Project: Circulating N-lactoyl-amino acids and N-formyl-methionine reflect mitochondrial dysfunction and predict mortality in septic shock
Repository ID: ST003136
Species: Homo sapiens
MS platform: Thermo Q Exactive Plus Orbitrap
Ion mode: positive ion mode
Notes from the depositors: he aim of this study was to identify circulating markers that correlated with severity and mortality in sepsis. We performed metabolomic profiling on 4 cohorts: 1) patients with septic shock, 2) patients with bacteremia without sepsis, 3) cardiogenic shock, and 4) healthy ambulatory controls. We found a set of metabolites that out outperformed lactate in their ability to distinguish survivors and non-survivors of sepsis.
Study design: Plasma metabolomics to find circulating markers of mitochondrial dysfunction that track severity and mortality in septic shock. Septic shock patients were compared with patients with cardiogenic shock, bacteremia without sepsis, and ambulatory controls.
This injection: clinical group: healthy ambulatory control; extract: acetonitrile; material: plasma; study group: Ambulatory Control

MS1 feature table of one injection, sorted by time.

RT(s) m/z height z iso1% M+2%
89 93.021 9.5e4 - - -
89 200.996 8.0e4 - - -
90 822.635 1.1e6 1 58 -
90 820.583 1.1e6 1 46 -
90 776.558 5.9e5 1 31 -
90 88.287 5.7e5 - - -
90 848.653 4.1e5 1 72 -
90 781.589 3.7e5 - - -
90 850.668 2.8e5 1 77 -
90 92.843 2.8e5 - - -
90 88.399 2.7e5 - - -
90 824.613 2.5e5 - - -
90 778.573 2.2e5 - - -
90 876.683 2.2e5 1 67 -
90 775.548 2.2e5 - - -
90 88.507 1.5e5 - - -
91 748.526 8.4e5 1 39 -
91 778.538 7.4e5 1 48 -
91 822.598 7.4e5 1 31 -
91 740.558 2.7e5 - - -
91 90.287 2.6e5 - - -
91 195.639 2.5e5 - - -
91 85.508 2.4e5 - - -
93 724.526 1.1e6 1 49 -
93 752.558 1.1e6 1 38 20
93 770.567 9.8e5 1 40 -
93 89.952 9.4e5 - - -
93 764.523 7.3e5 1 53 -
93 84.059 7.1e5 - - -
93 766.538 6.3e5 1 42 -
93 85.172 3.9e5 - - -
93 191.081 3.0e5 - - -
93 722.511 2.9e5 - - -
93 222.112 2.1e5 - - -
93 82.506 1.8e5 - - -
93 84.617 1.7e5 - - -
94 746.567 1.0e6 1 58 21
94 87.621 4.8e5 - - -
94 189.639 4.7e5 - - -
94 740.522 3.8e5 1 60 -
94 85.841 2.8e5 - - -
94 716.558 2.6e5 - - -
94 81.393 2.3e5 - - -
94 189.890 1.9e5 - - -
94 432.318 1.8e5 - - -
94 752.523 1.6e5 - - -
94 82.730 1.6e5 - - -
95 135.101 7.2e5 - - -
95 718.573 6.5e5 1 64 -
95 195.088 6.3e5 - - -
95 137.071 5.9e5 - - -
95 800.614 5.2e5 1 58 -
95 742.538 4.7e5 1 64 -
95 716.523 4.3e5 - - -
95 824.649 2.9e5 - - -
95 84.730 2.9e5 - - -
95 90.289 2.7e5 - - -
95 203.081 2.6e5 - - -
95 700.527 2.5e5 - - -
95 81.169 2.1e5 - - -
95 172.086 1.8e5 - - -
95 211.144 1.8e5 - - -
95 82.726 1.6e5 - - -
95 90.400 1.2e5 - - -
96 706.537 8.2e5 - - -
96 175.086 7.6e5 - - -
96 774.563 6.9e5 1 40 -
96 759.630 6.3e5 - - -
96 256.300 4.5e5 - - -
96 776.581 4.3e5 - - -
96 796.524 2.7e5 - - -
96 329.232 2.6e5 - - -
96 720.589 2.3e5 - - -
96 720.553 1.8e5 - - -
97 727.574 1.0e6 - - -
97 809.648 9.6e5 - - -
97 757.621 9.4e5 - - -
97 398.326 9.2e5 - - -
97 379.186 9.1e5 - - -
97 422.326 7.7e5 - - -
97 814.686 5.8e5 - - -
97 78.285 5.6e5 - - -
97 98.984 5.5e5 - - -
97 904.590 5.5e5 - - -
97 396.311 5.0e5 - - -
97 717.589 5.0e5 - - -
97 783.635 4.2e5 - - -
97 674.530 4.0e5 - - -
97 386.326 3.9e5 - - -
97 799.669 3.8e5 1 57 -
97 627.535 3.7e5 - - -
97 184.067 2.7e5 - - -
97 755.606 1.7e5 - - -
97 85.028 1.5e5 - - -
97 146.060 1.4e5 - - -
97 594.485 1.2e5 - - -
97 130.086 1.1e5 - - -
98 372.311 9.4e5 - - -
98 816.621 9.2e5 1 45 24
98 394.295 8.0e5 - - -
98 552.403 6.8e5 - - -
98 506.361 5.0e5 - - -
98 844.654 3.6e5 - - -
98 199.001 2.8e5 - - -
98 736.576 2.3e5 - - -
98 384.311 2.1e5 - - -
98 485.265 2.0e5 - - -
98 167.106 1.7e5 - - -
100 572.371 9.2e5 - - -
100 392.279 7.1e5 - - -
100 538.387 6.8e5 - - -
100 125.000 6.3e5 - - -
100 466.329 5.6e5 1 24 -
100 86.096 3.5e5 - - -
100 285.123 2.9e5 - - -
100 582.245 2.1e5 - - -
100 74.060 1.7e5 - - -
100 140.011 1.1e5 - - -
101 582.423 7.6e5 - - -
101 566.322 4.0e5 - - -
101 536.371 3.8e5 - - -
101 464.313 2.7e5 - - -
101 602.392 2.1e5 - - -
101 131.090 1.9e5 - - -
101 490.354 1.3e5 - - -
102 438.297 7.5e5 - - -
102 580.409 6.6e5 - - -
102 271.242 2.4e5 - - -
102 560.311 2.4e5 - - -
102 71.073 1.8e5 - - -
102 130.586 1.8e5 - - -
102 502.324 1.5e5 - - -
103 104.107 1.1e6 - - -
103 508.340 9.9e5 1 29 -
103 478.328 7.3e5 1 35 -
103 366.264 5.4e5 - - -
103 497.373 3.8e5 - - -
103 302.215 3.7e5 - - -
103 130.082 3.7e5 - - -
103 528.309 2.9e5 - - -
103 506.325 2.1e5 - - -
103 124.334 1.7e5 - - -
103 504.347 9.3e4 - - -
103 166.062 9.0e4 - - -
103 228.232 8.6e4 - - -
103 157.975 7.9e4 - - -
104 124.083 5.5e5 - - -
104 416.316 3.5e5 - - -
104 496.707 3.0e5 - - -
104 104.105 2.2e5 - - -
104 780.456 2.1e5 1 59 -
104 989.656 1.9e5 - - -
105 330.264 8.5e5 1 18 -
105 118.086 4.4e5 - - -
105 492.308 2.2e5 - - -
105 504.307 2.0e5 - - -
105 200.997 1.3e5 - - -
105 300.199 1.1e5 - - -
107 340.248 5.4e5 - - -
107 500.277 3.1e5 - - -
107 516.307 1.7e5 - - -
107 195.113 1.3e5 - - -
107 172.087 4.6e4 - - -
108 379.186 5.9e5 1 21 -
108 102.091 4.6e5 - - -
108 359.089 3.5e5 - - -
108 72.081 2.8e5 - - -
108 838.448 2.0e5 1 51 -
108 184.060 2.0e5 - - -
108 758.625 1.8e5 - - -
108 787.663 1.5e5 - - -
108 448.342 1.3e5 - - -
108 872.769 1.2e5 1 67 -
108 815.691 1.2e5 - - -
108 154.086 1.1e5 - - -
108 800.672 9.9e4 - - -
108 878.698 7.1e4 - - -
108 715.574 5.7e4 - - -
108 136.076 5.3e4 - - -
108 81.053 5.0e4 - - -
108 846.665 4.9e4 - - -
109 218.092 1.1e6 - - -
109 181.072 8.5e5 1 12 -
109 400.342 8.4e5 1 35 -
109 78.173 2.3e5 - - -
109 141.102 2.3e5 - - -
109 145.076 2.3e5 - - -
109 904.589 1.9e5 1 52 -
109 132.102 1.7e5 - - -
109 128.107 1.7e5 - - -
109 476.276 1.5e5 - - -
109 157.076 1.5e5 - - -
109 725.557 1.5e5 1 35 -
109 627.534 1.3e5 - - -
109 490.291 1.3e5 - - -
109 874.784 1.3e5 - - -
109 717.589 1.1e5 - - -
109 674.531 1.1e5 - - -
109 175.034 1.1e5 - - -
109 485.264 9.5e4 - - -
